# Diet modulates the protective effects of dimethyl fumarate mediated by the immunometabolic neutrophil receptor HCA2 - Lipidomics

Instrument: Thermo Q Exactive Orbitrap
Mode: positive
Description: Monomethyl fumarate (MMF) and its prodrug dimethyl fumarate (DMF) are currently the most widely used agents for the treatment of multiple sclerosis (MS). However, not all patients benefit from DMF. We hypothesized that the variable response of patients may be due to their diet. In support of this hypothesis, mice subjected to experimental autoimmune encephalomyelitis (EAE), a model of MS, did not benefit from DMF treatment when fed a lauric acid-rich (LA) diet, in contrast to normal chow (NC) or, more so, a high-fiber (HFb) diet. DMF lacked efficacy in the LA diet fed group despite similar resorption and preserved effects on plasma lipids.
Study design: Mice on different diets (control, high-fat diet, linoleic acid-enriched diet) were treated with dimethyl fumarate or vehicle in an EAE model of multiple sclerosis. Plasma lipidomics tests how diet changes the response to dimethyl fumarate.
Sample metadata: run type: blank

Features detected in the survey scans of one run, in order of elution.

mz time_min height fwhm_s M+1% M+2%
1821.951 15.66 7.5e3 15 - -
633.508 15.69 3.4e4 11 40 -
847.503 15.69 1.4e4 111 - -
565.520 15.69 1.3e4 49 - -
948.285 15.69 1.3e4 7 - -
659.524 15.69 1.0e4 35 - -
872.722 15.69 9.9e3 53 - -
854.828 15.69 8.3e3 65 - -
531.459 15.69 8.1e3 10 - -
732.550 15.69 8.0e3 36 - -
818.785 15.69 7.9e3 59 - -
536.524 15.69 7.5e3 82 - -
548.830 15.71 8.9e3 84 - -
688.523 15.71 8.1e3 106 - -
588.904 15.71 7.8e3 332 - -
882.862 15.71 7.8e3 14 - -
492.861 15.71 7.6e3 33 - -
931.757 15.73 2.2e4 12 55 -
1204.316 15.73 1.8e4 8 103 -
1030.822 15.73 1.0e4 93 - -
1032.778 15.75 1.2e4 43 - -
658.850 15.75 1.1e4 58 - -
591.534 15.75 8.1e3 125 - -
1522.979 15.75 8.1e3 33 - -
628.196 15.75 7.8e3 8 - -
646.865 15.75 7.6e3 60 - -
628.501 15.75 7.4e3 118 - -
731.582 15.78 2.6e4 20 51 -
1622.972 15.78 9.5e3 77 - -
550.846 15.78 8.1e3 45 - -
844.827 15.78 7.5e3 11 - -
870.801 15.80 8.9e3 93 - -
726.627 15.82 1.4e4 18 - -
510.893 15.85 1.9e4 18 - -
496.874 15.85 1.7e4 20 - -
524.909 15.85 1.0e4 7 - -
590.862 15.85 1.0e4 57 - -
468.903 15.85 8.6e3 43 - -
310.311 15.90 9.4e3 13 - -
604.877 15.90 8.0e3 62 - -
